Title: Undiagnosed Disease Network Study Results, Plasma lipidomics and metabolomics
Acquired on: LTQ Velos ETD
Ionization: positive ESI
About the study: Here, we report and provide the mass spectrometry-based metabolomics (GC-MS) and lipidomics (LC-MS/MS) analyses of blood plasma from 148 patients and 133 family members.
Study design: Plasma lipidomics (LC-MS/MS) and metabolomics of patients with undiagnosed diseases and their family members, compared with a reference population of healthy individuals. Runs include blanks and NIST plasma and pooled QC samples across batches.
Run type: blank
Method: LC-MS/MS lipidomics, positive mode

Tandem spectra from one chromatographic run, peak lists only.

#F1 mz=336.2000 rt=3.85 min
```text
- 97.0862,185
- 99.1031,103
- 101.0810,87
- 115.0555,112
- 123.0935,161
- 222.2086,108
- 276.2180,115
- 278.1398,109
- 290.3446,154
- 294.1122,107
- 300.1253,126
- 301.1491,132
- 318.2167,999
- 319.2033,553
```

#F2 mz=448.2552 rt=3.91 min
```text
- 97.1336,146
- 99.0104,172
- 109.0451,134
- 115.0824,134
- 123.0509,136
- 157.1578,163
- 169.1983,272
- 318.1612,344
- 371.1880,172
- 385.2350,155
- 403.2230,152
- 413.2595,314
- 430.3829,358
- 431.2329,999
```

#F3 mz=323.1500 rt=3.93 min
```text
- 123.0787,120
- 137.1413,72
- 179.2085,79
- 193.1180,106
- 209.0747,146
- 223.1115,78
- 235.1490,137
- 263.1531,300
- 265.0889,192
- 277.1921,185
- 281.2595,84
- 287.1472,148
- 304.1947,87
- 305.1927,999
```

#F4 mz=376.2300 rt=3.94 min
```text
- 97.0803,132
- 99.0404,353
- 113.1313,106
- 123.1144,80
- 141.0852,54
- 157.1181,541
- 169.0441,75
- 299.2137,73
- 313.3010,62
- 316.1767,68
- 331.3218,70
- 341.2571,431
- 358.3827,192
- 359.2015,999
```

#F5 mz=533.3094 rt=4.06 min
```text
- 403.2594,195
- 435.0770,158
- 445.2800,216
- 459.3853,147
- 473.3550,557
- 475.2803,331
- 489.5007,205
- 497.2410,201
- 498.3437,341
- 514.6997,284
- 515.4213,999
- 516.3914,650
- 524.8327,756
- 525.4396,196
```

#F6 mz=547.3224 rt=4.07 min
```text
- 267.3159,125
- 417.1752,462
- 449.0909,161
- 459.2040,275
- 470.1220,171
- 485.3908,129
- 487.3637,284
- 489.2473,263
- 503.3046,191
- 511.3810,225
- 512.3345,230
- 528.6306,446
- 529.3650,999
- 530.2442,806
```

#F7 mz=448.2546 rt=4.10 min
```text
- 99.0420,170
- 109.0359,131
- 113.1043,134
- 115.0543,156
- 123.1400,156
- 141.1320,103
- 157.0825,139
- 169.0858,280
- 318.1954,293
- 371.2684,141
- 413.2538,392
- 429.4666,111
- 430.4480,332
- 431.2387,999
```

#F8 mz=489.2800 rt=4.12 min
```text
- 255.1810,150
- 283.1842,131
- 387.3324,133
- 401.2640,233
- 412.2838,146
- 429.3286,308
- 445.2844,143
- 453.2830,159
- 454.1601,327
- 470.5412,182
- 471.3630,902
- 472.2863,999
- 480.8246,875
- 489.2735,651
```

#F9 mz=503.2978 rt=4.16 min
```text
- 255.1486,88
- 286.1167,127
- 313.1773,92
- 373.2045,211
- 415.2099,219
- 443.0734,182
- 445.2723,179
- 459.2129,127
- 467.1560,130
- 468.1854,348
- 484.3690,151
- 485.3278,850
- 486.2772,999
- 494.5849,151
```

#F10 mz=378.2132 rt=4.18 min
```text
- 99.0257,873
- 101.0532,311
- 111.1293,276
- 113.1034,301
- 115.0728,485
- 123.0704,257
- 141.1085,318
- 157.0855,639
- 248.2247,351
- 318.2697,234
- 343.1736,383
- 360.3044,999
- 361.2266,800
- 378.2091,290
```

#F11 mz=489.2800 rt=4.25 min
```text
- 283.2271,94
- 359.3091,153
- 391.1661,142
- 401.2513,221
- 429.2944,279
- 431.2605,220
- 443.2901,143
- 445.2923,119
- 453.3253,159
- 454.2855,350
- 470.7020,171
- 471.3428,999
- 472.3502,836
- 480.8145,644
```

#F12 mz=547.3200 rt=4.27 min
```text
- 295.3174,99
- 417.2591,425
- 449.1903,195
- 473.3465,133
- 485.4720,122
- 487.3069,280
- 489.4099,233
- 503.2310,167
- 511.4268,241
- 512.4147,389
- 528.7403,556
- 529.4363,999
- 530.4135,667
- 538.5333,183
```

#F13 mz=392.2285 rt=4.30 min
```text
- 97.0446,167
- 99.0654,291
- 111.1230,103
- 113.0437,200
- 123.0647,105
- 149.0866,113
- 157.1734,267
- 169.0228,117
- 329.2869,133
- 332.3036,114
- 357.2483,346
- 373.6971,220
- 374.3626,539
- 375.1868,999
```

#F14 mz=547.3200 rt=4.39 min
```text
- 347.2509,107
- 361.2164,203
- 373.0741,125
- 417.2275,583
- 449.0878,135
- 459.2624,147
- 487.1403,303
- 489.3033,224
- 503.3720,110
- 511.2933,233
- 512.3366,292
- 528.6863,419
- 529.3903,999
- 530.3132,785
```

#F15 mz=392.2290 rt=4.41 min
```text
- 111.1408,137
- 113.0653,231
- 115.0876,133
- 123.1223,139
- 125.1506,104
- 149.0144,137
- 157.0817,288
- 169.1133,110
- 329.2615,114
- 341.1396,133
- 357.1957,373
- 373.2621,120
- 374.2890,494
- 375.1776,999
```

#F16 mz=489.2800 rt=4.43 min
```text
- 359.2958,147
- 401.1356,140
- 412.2221,105
- 413.2202,100
- 429.2924,148
- 431.1367,215
- 443.3650,120
- 445.3534,107
- 453.4236,164
- 454.3498,226
- 470.5437,137
- 471.3123,972
- 472.3274,999
- 480.8230,842
```

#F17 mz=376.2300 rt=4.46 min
```text
- 99.0275,441
- 109.1179,57
- 111.0848,78
- 113.1292,77
- 115.0616,57
- 123.0790,116
- 141.1473,54
- 157.0545,532
- 169.1474,92
- 299.1186,90
- 313.0860,56
- 341.1548,433
- 357.3628,55
- 359.1937,999
```

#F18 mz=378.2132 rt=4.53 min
```text
- 95.0828,217
- 99.0671,695
- 101.0532,239
- 111.0958,234
- 113.0661,391
- 123.1514,276
- 137.1534,149
- 141.0677,233
- 157.1144,569
- 248.1950,271
- 318.1398,166
- 343.2563,221
- 360.2363,758
- 361.2610,999
```

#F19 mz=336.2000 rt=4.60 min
```text
- 99.1073,87
- 101.0473,109
- 115.0802,130
- 131.1005,115
- 164.1009,79
- 222.1500,76
- 248.2302,109
- 276.1996,87
- 278.1771,69
- 290.2183,75
- 300.1134,85
- 301.1513,153
- 318.2955,999
- 319.2032,429
```

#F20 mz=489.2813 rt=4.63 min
```text
- 317.2386,107
- 329.0202,92
- 357.1452,99
- 359.2624,161
- 401.1918,210
- 412.3642,133
- 429.2738,147
- 431.3178,135
- 445.3780,113
- 453.4857,100
- 454.3595,216
- 471.2918,999
- 472.3538,727
- 480.7891,412
```

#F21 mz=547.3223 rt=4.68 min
```text
- 417.2386,281
- 433.3275,79
- 443.3265,80
- 449.2241,98
- 459.3261,190
- 470.2841,82
- 487.3455,252
- 489.2494,208
- 503.2821,99
- 511.3667,121
- 512.3621,300
- 528.6378,405
- 529.5510,999
- 530.3370,548
```

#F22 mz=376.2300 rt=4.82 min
```text
- 97.0918,137
- 99.0362,370
- 111.0633,65
- 113.0729,86
- 115.1119,61
- 123.1141,64
- 157.0353,538
- 169.1249,89
- 171.0664,51
- 299.1130,62
- 313.1756,77
- 341.1530,488
- 358.2989,146
- 359.1820,999
```

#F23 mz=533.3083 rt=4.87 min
```text
- 123.0920,115
- 255.1952,100
- 359.1984,100
- 403.2916,292
- 445.2708,202
- 457.1957,143
- 473.2585,453
- 475.2610,223
- 487.2264,133
- 498.3914,237
- 515.2443,999
- 516.3437,601
- 521.6676,123
- 524.8463,655
```

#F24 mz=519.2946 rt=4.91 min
```text
- 280.3430,192
- 389.2516,263
- 405.2864,95
- 419.1497,90
- 431.2873,157
- 459.1612,424
- 461.3447,222
- 473.3599,133
- 475.3510,142
- 483.3362,174
- 484.2085,286
- 500.5143,430
- 501.3415,999
- 502.2218,549
```

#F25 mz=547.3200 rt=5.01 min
```text
- 377.3864,87
- 415.3452,97
- 417.2967,280
- 459.2679,170
- 471.3599,87
- 485.4819,117
- 487.2354,336
- 489.3665,162
- 501.3856,96
- 503.3359,135
- 512.3674,264
- 528.5842,269
- 529.4382,999
- 530.3832,531
```

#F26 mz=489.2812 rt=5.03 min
```text
- 357.2504,81
- 359.2173,204
- 389.2891,88
- 401.2108,124
- 429.2717,249
- 431.2255,245
- 443.2780,139
- 445.4024,108
- 453.2397,191
- 454.3004,241
- 470.1304,98
- 471.3091,999
- 472.2597,739
- 480.7997,517
```

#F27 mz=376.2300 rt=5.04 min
```text
- 97.0628,133
- 99.0452,347
- 111.1157,69
- 113.0621,112
- 115.1291,76
- 123.0885,69
- 157.0069,551
- 169.1024,85
- 299.1012,87
- 316.1290,66
- 341.1591,482
- 357.2738,68
- 358.2703,182
- 359.1844,999
```

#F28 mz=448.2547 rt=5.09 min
```text
- 97.1147,136
- 99.0473,158
- 113.0301,109
- 123.0877,152
- 140.9947,116
- 157.0489,137
- 169.0974,300
- 318.2441,332
- 371.3076,134
- 403.2725,231
- 413.2746,263
- 429.4684,136
- 430.3920,310
- 431.2555,999
```

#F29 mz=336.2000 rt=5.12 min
```text
- 113.1429,50
- 115.1445,59
- 123.0873,79
- 131.0816,59
- 141.0797,63
- 157.0884,69
- 173.1879,48
- 206.2592,68
- 278.1695,63
- 300.1266,76
- 301.2503,86
- 308.2969,49
- 318.1568,999
- 319.1491,497
```

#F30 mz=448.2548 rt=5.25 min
```text
- 97.0725,135
- 99.0369,128
- 109.0896,119
- 113.0359,133
- 115.0775,131
- 157.0673,150
- 169.0713,206
- 318.2003,280
- 371.1633,137
- 403.2423,242
- 413.2413,253
- 429.3380,142
- 430.3484,275
- 431.2451,999
```

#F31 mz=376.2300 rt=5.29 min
```text
- 97.0666,117
- 99.0397,415
- 111.1005,58
- 113.0529,111
- 123.1290,62
- 157.0357,506
- 169.1277,100
- 299.1803,106
- 313.1879,67
- 316.2150,99
- 331.2072,59
- 341.1689,462
- 358.3295,198
- 359.1330,999
```

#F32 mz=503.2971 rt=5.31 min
```text
- 213.1812,80
- 264.2575,82
- 373.2776,150
- 415.3151,127
- 427.3726,88
- 443.3529,165
- 445.3006,145
- 457.3684,120
- 467.3201,138
- 468.3680,219
- 484.4836,94
- 485.4095,882
- 486.3687,999
- 494.7029,130
```

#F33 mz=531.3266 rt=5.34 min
```text
- 255.1613,160
- 341.1643,144
- 401.2621,320
- 433.1815,144
- 443.2819,282
- 469.3591,107
- 471.2177,256
- 473.2449,291
- 487.4569,140
- 495.1800,253
- 496.3441,395
- 512.5410,112
- 513.3457,999
- 514.2988,911
```

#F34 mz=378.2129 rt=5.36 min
```text
- 97.1331,396
- 101.0648,236
- 111.1070,341
- 113.0387,397
- 123.0623,391
- 141.1105,231
- 157.1773,600
- 231.1457,200
- 248.1668,371
- 318.1510,230
- 343.2235,216
- 359.3518,176
- 360.3098,938
- 361.2614,999
```

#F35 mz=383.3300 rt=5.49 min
```text
- 123.0249,88
- 137.0635,87
- 157.1590,72
- 181.1899,63
- 211.1183,74
- 247.3001,78
- 251.1897,64
- 253.1576,181
- 295.2308,228
- 309.1181,89
- 323.1646,270
- 337.2509,163
- 347.2411,172
- 365.2754,999
```

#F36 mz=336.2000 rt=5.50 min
```text
- 95.0048,317
- 95.8698,299
- 97.0644,624
- 101.0599,659
- 102.9677,345
- 109.0674,313
- 123.0806,842
- 164.1068,465
- 219.9262,398
- 318.1693,403
- 318.2113,999
```

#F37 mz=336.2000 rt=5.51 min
```text
- 95.1320,100
- 97.1228,165
- 99.0865,94
- 101.0796,85
- 113.0480,89
- 115.0369,140
- 209.1135,74
- 248.1606,112
- 274.2185,75
- 276.1788,209
- 278.2283,74
- 301.2727,113
- 318.2898,999
- 319.2420,473
```

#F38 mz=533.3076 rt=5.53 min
```text
- 343.2799,128
- 403.3073,214
- 445.3602,161
- 456.2979,134
- 471.3266,134
- 473.2578,461
- 475.3079,236
- 489.3013,157
- 497.4008,183
- 498.4023,262
- 514.6758,177
- 515.3600,999
- 516.2803,600
- 524.9097,743
```

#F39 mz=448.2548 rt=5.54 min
```text
- 97.0670,133
- 99.1041,196
- 113.0685,142
- 115.0606,158
- 123.0561,200
- 141.0964,149
- 157.1604,131
- 169.0633,242
- 318.2751,380
- 371.2031,137
- 403.3275,336
- 413.1178,514
- 429.3538,160
- 431.2779,999
```

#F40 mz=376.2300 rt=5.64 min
```text
- 97.0370,137
- 99.0734,369
- 111.0864,57
- 113.1305,92
- 115.1360,57
- 123.0578,100
- 141.1293,70
- 157.0371,502
- 169.1590,72
- 316.2871,92
- 341.1896,370
- 357.2886,59
- 358.2574,193
- 359.1762,999
```

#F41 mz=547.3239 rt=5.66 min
```text
- 357.2317,68
- 417.3066,240
- 447.4044,75
- 459.3669,164
- 470.4046,68
- 485.4201,88
- 487.2962,281
- 489.4244,131
- 511.3195,139
- 512.2542,214
- 528.6890,285
- 529.4559,999
- 530.3576,926
- 538.4987,110
```

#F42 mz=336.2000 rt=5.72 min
```text
- 97.0977,92
- 101.1373,108
- 115.1194,98
- 122.9728,153
- 131.1719,120
- 248.1738,110
- 276.1892,166
- 290.3609,105
- 294.0051,80
- 300.2589,98
- 301.0982,82
- 308.1920,87
- 318.2129,999
- 319.2014,441
```

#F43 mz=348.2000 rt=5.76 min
```text
- 97.1135,70
- 99.0523,65
- 101.1372,57
- 113.1275,69
- 123.1533,97
- 127.1194,62
- 169.1352,146
- 185.1411,73
- 285.1987,72
- 297.1508,64
- 313.0593,252
- 329.2744,62
- 330.2591,448
- 331.1541,999
```

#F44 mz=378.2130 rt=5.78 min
```text
- 97.1115,484
- 99.0420,550
- 101.0469,293
- 113.1356,274
- 115.1092,438
- 123.1211,327
- 141.1513,333
- 142.1604,193
- 157.0578,416
- 231.0093,185
- 248.1062,359
- 343.2970,252
- 360.4040,999
- 361.2296,762
```

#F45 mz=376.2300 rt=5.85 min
```text
- 99.0501,333
- 111.1126,61
- 113.0470,108
- 115.0830,60
- 123.1005,78
- 141.0983,62
- 157.0839,470
- 169.0668,69
- 299.2378,63
- 316.2005,55
- 341.1186,478
- 357.3082,54
- 358.3325,215
- 359.1665,999
```

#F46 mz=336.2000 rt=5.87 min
```text
- 97.0650,497
- 99.0445,476
- 111.0808,491
- 113.0626,416
- 123.0803,596
- 147.1444,386
- 164.1050,343
- 222.1513,550
- 318.1661,374
- 318.2121,999
- 318.2568,442
```

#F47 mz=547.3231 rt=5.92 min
```text
- 417.2238,197
- 459.3491,90
- 470.3042,69
- 473.3304,62
- 483.4352,54
- 487.1416,203
- 489.2144,147
- 501.3893,90
- 511.3812,72
- 512.3688,147
- 528.7311,341
- 529.4115,999
- 530.3262,552
- 538.5945,68
```

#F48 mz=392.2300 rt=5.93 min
```text
- 97.0659,115
- 111.0683,112
- 113.0523,236
- 115.1293,99
- 148.9775,200
- 157.0548,296
- 262.1485,116
- 280.1931,162
- 332.2354,115
- 356.1631,142
- 357.2087,370
- 373.2289,178
- 374.2973,636
- 375.2477,999
```

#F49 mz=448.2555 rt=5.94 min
```text
- 97.1011,146
- 99.0763,177
- 115.0973,139
- 123.0140,160
- 141.1582,132
- 157.1259,159
- 169.0902,293
- 318.1778,346
- 371.2129,173
- 403.2615,356
- 413.2345,349
- 429.2575,130
- 430.2538,329
- 431.2033,999
```

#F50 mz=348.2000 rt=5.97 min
```text
- 99.0973,64
- 113.1091,103
- 123.0496,98
- 127.1254,59
- 157.1734,82
- 169.1407,127
- 229.2220,58
- 288.2649,71
- 297.2501,53
- 312.3393,65
- 313.1481,282
- 329.6959,117
- 330.3626,345
- 331.2078,999
```

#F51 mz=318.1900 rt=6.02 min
```text
- 95.0844,59
- 97.0874,166
- 99.0284,236
- 101.1166,69
- 109.0690,58
- 113.0964,66
- 115.0314,80
- 155.1218,53
- 157.0817,412
- 169.0665,124
- 183.0850,52
- 243.0504,72
- 283.0498,137
- 301.1544,999
```

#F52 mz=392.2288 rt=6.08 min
```text
- 97.1134,178
- 99.0613,305
- 113.0508,229
- 115.0488,108
- 123.0698,218
- 149.0481,163
- 157.0246,309
- 280.3011,171
- 329.1903,159
- 332.2811,164
- 357.2147,445
- 373.3987,224
- 374.4233,780
- 375.1974,999
```

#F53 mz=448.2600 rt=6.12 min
```text
- 99.0661,195
- 113.1505,155
- 115.0375,193
- 123.1119,185
- 141.0987,149
- 157.1393,134
- 169.0924,294
- 318.2397,318
- 371.2297,128
- 403.1383,434
- 413.2845,378
- 429.3915,151
- 430.3779,355
- 431.2955,999
```

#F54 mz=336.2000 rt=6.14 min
```text
- 97.1206,160
- 115.1511,187
- 131.0513,108
- 135.0469,96
- 195.1775,94
- 222.1621,158
- 248.2673,100
- 276.0490,165
- 278.2135,111
- 290.2431,187
- 300.3504,151
- 301.3034,135
- 318.1859,999
- 319.2054,686
```

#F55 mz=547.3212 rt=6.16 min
```text
- 373.4099,71
- 417.2926,104
- 433.3683,55
- 459.3687,95
- 473.3699,56
- 487.2219,163
- 489.2941,102
- 501.4559,73
- 503.3951,65
- 511.4154,77
- 512.2615,141
- 528.7800,319
- 529.4453,999
- 530.4169,807
```

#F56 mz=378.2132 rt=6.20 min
```text
- 97.1186,466
- 99.0600,578
- 111.0578,270
- 113.0985,146
- 115.0377,434
- 123.1574,310
- 141.1517,182
- 155.1093,211
- 157.1397,546
- 248.1128,254
- 318.1280,275
- 343.2577,225
- 360.2480,976
- 361.1725,999
```

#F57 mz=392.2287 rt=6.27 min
```text
- 97.1194,170
- 113.0483,270
- 115.0883,164
- 123.1539,165
- 149.0907,233
- 157.1194,235
- 262.2683,153
- 279.2237,112
- 329.2330,118
- 332.2070,145
- 357.1048,479
- 373.3792,259
- 374.3228,824
- 375.1820,999
```

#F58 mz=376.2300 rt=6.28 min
```text
- 97.0911,134
- 99.0417,421
- 109.0648,75
- 113.1428,105
- 115.1190,69
- 123.0791,63
- 157.0554,465
- 169.0699,74
- 299.2759,58
- 316.1913,80
- 341.2569,400
- 357.3817,81
- 358.3741,279
- 359.2005,999
```

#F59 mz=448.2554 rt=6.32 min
```text
- 97.0265,122
- 99.0705,186
- 113.1426,129
- 115.1225,175
- 123.1149,147
- 141.1442,175
- 157.1180,175
- 169.0756,249
- 318.0912,381
- 403.2331,340
- 413.2782,346
- 429.3461,154
- 430.3109,360
- 431.2005,999
```

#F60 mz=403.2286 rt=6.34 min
```text
- 255.1031,29
- 273.0940,77
- 283.2739,157
- 284.2893,45
- 329.0999,999
- 343.1564,54
- 345.1711,26
- 357.1875,33
- 359.2530,26
- 361.2358,138
- 367.3473,40
- 384.3311,31
- 385.2816,259
- 386.2437,168
```

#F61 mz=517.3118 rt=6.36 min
```text
- 255.0744,188
- 385.3427,165
- 387.2935,313
- 429.3477,209
- 443.3781,144
- 457.2354,555
- 459.4115,248
- 471.4354,159
- 473.3416,196
- 481.4720,153
- 482.3512,210
- 499.4225,999
- 500.3360,794
- 508.8649,167
```

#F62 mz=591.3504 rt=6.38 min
```text
- 377.2828,65
- 403.2669,57
- 461.2962,216
- 503.3335,122
- 517.4128,66
- 529.4650,74
- 531.2333,344
- 533.4537,168
- 555.4044,107
- 556.4155,122
- 572.7507,171
- 573.4393,999
- 574.3845,784
- 582.8481,64
```

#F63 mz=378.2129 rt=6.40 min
```text
- 97.0057,438
- 99.0677,616
- 111.1083,257
- 113.0475,350
- 115.0837,514
- 123.0723,234
- 141.1142,320
- 157.1346,510
- 248.1707,254
- 317.9565,267
- 343.1701,206
- 359.2272,174
- 360.2747,814
- 361.2444,999
```

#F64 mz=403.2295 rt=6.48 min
```text
- 255.1171,32
- 269.1414,33
- 271.0098,26
- 273.0593,72
- 283.2913,159
- 284.3213,40
- 329.1049,999
- 343.1133,45
- 357.1997,30
- 361.1485,112
- 367.3032,42
- 384.3309,58
- 385.2584,261
- 386.1996,130
```

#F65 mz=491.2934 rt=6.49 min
```text
- 113.0556,103
- 123.0514,151
- 125.0696,124
- 157.1434,148
- 248.1670,89
- 345.2127,88
- 362.2296,283
- 425.3309,111
- 432.3298,239
- 457.2709,306
- 473.4390,280
- 474.3764,999
- 475.3076,621
- 483.8400,247
```

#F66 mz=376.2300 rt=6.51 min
```text
- 97.0948,121
- 99.0360,387
- 113.0018,99
- 115.0616,72
- 123.0675,70
- 157.0774,647
- 169.1628,71
- 299.0245,83
- 313.2250,56
- 316.2255,63
- 341.2205,521
- 357.2376,107
- 358.4071,375
- 359.2097,999
```

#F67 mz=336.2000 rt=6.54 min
```text
- 111.0842,74
- 115.0748,160
- 123.1025,85
- 189.1964,81
- 222.1797,113
- 276.1604,144
- 278.2431,177
- 290.1965,126
- 294.1424,102
- 300.2425,119
- 301.2042,262
- 308.3499,74
- 318.2090,999
- 319.1082,467
```

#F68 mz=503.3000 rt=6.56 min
```text
- 281.1375,71
- 371.2393,60
- 373.1803,122
- 415.2712,136
- 421.2747,82
- 443.1661,189
- 445.3328,233
- 459.3167,60
- 467.3093,149
- 468.2397,152
- 484.2950,96
- 485.3921,999
- 486.3443,697
- 494.8946,106
```

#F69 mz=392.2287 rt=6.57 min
```text
- 97.0602,194
- 99.0817,257
- 113.0565,279
- 115.1486,149
- 149.0329,308
- 150.0789,136
- 157.0466,244
- 280.2032,175
- 329.2682,132
- 332.2968,140
- 357.2272,264
- 373.3528,221
- 374.3167,932
- 375.1859,999
```

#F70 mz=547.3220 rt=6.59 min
```text
- 417.2800,164
- 419.2711,59
- 447.3523,57
- 459.5095,128
- 485.4588,68
- 487.2538,157
- 489.3020,109
- 503.4144,79
- 511.3380,103
- 512.4367,109
- 528.7296,300
- 529.4634,999
- 530.3769,611
- 538.2226,61
```

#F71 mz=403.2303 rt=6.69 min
```text
- 269.2100,27
- 273.1572,53
- 283.2803,164
- 284.3493,37
- 329.1136,999
- 329.8515,23
- 343.1812,46
- 345.2513,29
- 357.1748,34
- 361.2081,158
- 367.2726,37
- 384.3553,33
- 385.2871,230
- 386.2137,118
```

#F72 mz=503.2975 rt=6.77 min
```text
- 264.2857,78
- 373.3647,102
- 387.0776,69
- 415.3398,144
- 421.2731,74
- 443.2046,220
- 445.2582,114
- 457.2362,64
- 459.3795,75
- 468.2880,116
- 484.7645,231
- 485.4197,999
- 486.3075,785
- 495.0333,61
```

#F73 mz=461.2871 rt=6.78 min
```text
- 255.2128,67
- 307.2972,65
- 373.2332,91
- 384.3071,66
- 401.1762,302
- 403.2208,121
- 405.3371,134
- 415.3791,94
- 417.1916,70
- 425.3408,124
- 426.2302,100
- 442.5190,183
- 443.3646,999
- 444.2347,433
```

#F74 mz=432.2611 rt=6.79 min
```text
- 123.0173,62
- 275.2711,84
- 321.0452,63
- 345.4255,84
- 356.0535,75
- 373.2051,188
- 375.3047,148
- 387.4034,100
- 389.3659,78
- 397.3433,97
- 398.3141,116
- 414.4629,104
- 415.3364,999
- 416.2532,783
```

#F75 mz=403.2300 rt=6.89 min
```text
- 269.1510,24
- 273.0213,67
- 283.3010,185
- 284.2256,42
- 327.7065,43
- 329.1597,999
- 329.8190,27
- 343.2172,26
- 345.2355,29
- 361.1721,106
- 367.3579,27
- 384.3839,35
- 385.3061,161
- 386.3408,94
```

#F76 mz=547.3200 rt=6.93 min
```text
- 417.3156,115
- 433.3798,33
- 459.2666,94
- 470.9747,32
- 473.3307,31
- 485.4212,48
- 487.4478,123
- 489.4217,92
- 503.3606,51
- 511.2860,67
- 512.3384,99
- 529.3287,999
- 530.3794,591
- 538.7415,47
```

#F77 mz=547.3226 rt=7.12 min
```text
- 123.0727,39
- 417.2860,166
- 459.3436,123
- 485.4046,61
- 487.1931,151
- 489.3549,104
- 501.3016,70
- 503.2700,89
- 511.3235,72
- 512.2759,50
- 528.4415,182
- 529.4102,999
- 530.4240,639
- 538.6314,55
```

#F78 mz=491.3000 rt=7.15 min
```text
- 361.2438,119
- 391.3350,77
- 403.3207,223
- 417.4337,89
- 429.4760,62
- 431.2529,233
- 433.3062,110
- 445.3059,61
- 447.3813,77
- 455.4154,125
- 456.3600,97
- 472.3126,125
- 473.3701,999
- 474.2644,340
```

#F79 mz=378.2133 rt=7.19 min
```text
- 99.0514,518
- 101.1310,184
- 115.1413,429
- 123.1044,229
- 141.0448,155
- 157.1731,399
- 159.1657,176
- 248.2760,328
- 318.1832,337
- 336.2577,152
- 342.3890,197
- 359.4032,271
- 360.2965,886
- 361.2121,999
```

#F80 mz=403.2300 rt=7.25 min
```text
- 95.0852,34
- 109.1013,38
- 123.0419,25
- 123.0803,24
- 129.0182,91
- 139.0023,37
- 151.1479,21
- 157.0134,29
- 185.0810,85
- 283.2638,999
- 284.2672,222
- 384.2302,99
- 385.2331,43
- 385.3087,37
```

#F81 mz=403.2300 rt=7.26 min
```text
- 269.1576,34
- 273.0185,71
- 283.2967,385
- 284.3369,104
- 327.9483,47
- 329.1587,999
- 343.1550,71
- 345.2412,35
- 357.2984,26
- 361.1914,124
- 367.2077,40
- 384.3347,77
- 385.2874,235
- 386.2248,129
```

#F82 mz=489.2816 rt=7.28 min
```text
- 283.1772,62
- 317.1103,74
- 359.2593,115
- 377.2584,85
- 401.3639,176
- 429.1809,260
- 431.2790,159
- 443.4070,107
- 445.2836,89
- 453.4243,89
- 454.3361,130
- 471.2240,999
- 472.2585,536
- 480.7929,500
```

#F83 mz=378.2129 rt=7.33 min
```text
- 97.0389,485
- 99.0716,641
- 101.0244,194
- 111.0635,189
- 113.0697,257
- 115.0341,252
- 123.0485,247
- 141.0329,203
- 157.0528,493
- 248.0635,226
- 318.2014,352
- 343.2551,252
- 360.3012,906
- 361.2623,999
```

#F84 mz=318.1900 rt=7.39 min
```text
- 95.0831,46
- 99.0523,199
- 101.0395,65
- 109.1133,51
- 113.0774,71
- 115.0820,87
- 127.0913,47
- 141.0923,60
- 157.0261,325
- 169.0835,83
- 183.1834,46
- 243.2159,76
- 283.1026,113
- 301.1953,999
```

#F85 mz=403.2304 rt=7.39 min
```text
- 95.0852,16
- 109.1014,23
- 123.0414,23
- 123.0805,23
- 123.1172,18
- 129.0186,51
- 137.0962,20
- 139.0031,19
- 185.0817,28
- 255.1204,29
- 283.2640,999
- 284.2673,204
- 384.2292,89
- 385.2350,29
```

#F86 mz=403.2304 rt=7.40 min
```text
- 269.2845,39
- 273.1302,79
- 283.2794,684
- 284.2851,185
- 327.9182,49
- 329.1712,999
- 343.1800,73
- 345.0852,40
- 357.3774,37
- 361.1456,119
- 367.3782,34
- 384.2926,79
- 385.2850,290
- 386.2358,181
```

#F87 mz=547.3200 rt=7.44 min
```text
- 417.2731,163
- 431.2784,51
- 459.4091,112
- 485.5412,52
- 487.3579,102
- 489.2897,114
- 501.4677,90
- 503.2102,79
- 511.3744,80
- 512.3062,95
- 528.5245,183
- 529.4109,999
- 530.3692,712
- 538.6766,52
```

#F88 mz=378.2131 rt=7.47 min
```text
- 95.0777,179
- 97.0593,450
- 99.0695,504
- 113.0828,208
- 115.1454,358
- 123.1434,257
- 141.1399,252
- 157.0227,326
- 195.1689,309
- 248.2719,197
- 318.1101,177
- 343.1235,264
- 360.2516,999
- 361.1563,711
```

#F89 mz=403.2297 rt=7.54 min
```text
- 95.0853,14
- 109.1010,28
- 123.0417,15
- 123.0802,13
- 129.0184,32
- 139.0023,13
- 185.0814,32
- 197.0803,18
- 255.1183,20
- 283.2641,999
- 284.2675,249
- 384.2292,62
- 385.2368,22
- 385.3125,13
```

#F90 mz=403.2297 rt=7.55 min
```text
- 255.1731,32
- 273.1603,57
- 283.2986,921
- 284.3127,235
- 329.1353,999
- 343.2879,65
- 345.2851,32
- 357.3744,57
- 359.2258,31
- 361.2213,101
- 367.2262,30
- 384.4237,84
- 385.3152,260
- 386.2393,154
```

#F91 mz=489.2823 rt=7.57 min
```text
- 317.2166,97
- 359.2247,152
- 377.2136,132
- 401.3236,122
- 429.3087,332
- 431.2717,204
- 443.4067,86
- 445.2899,136
- 453.3542,165
- 454.2726,95
- 470.6649,167
- 471.3961,999
- 472.3170,588
- 480.7286,630
```
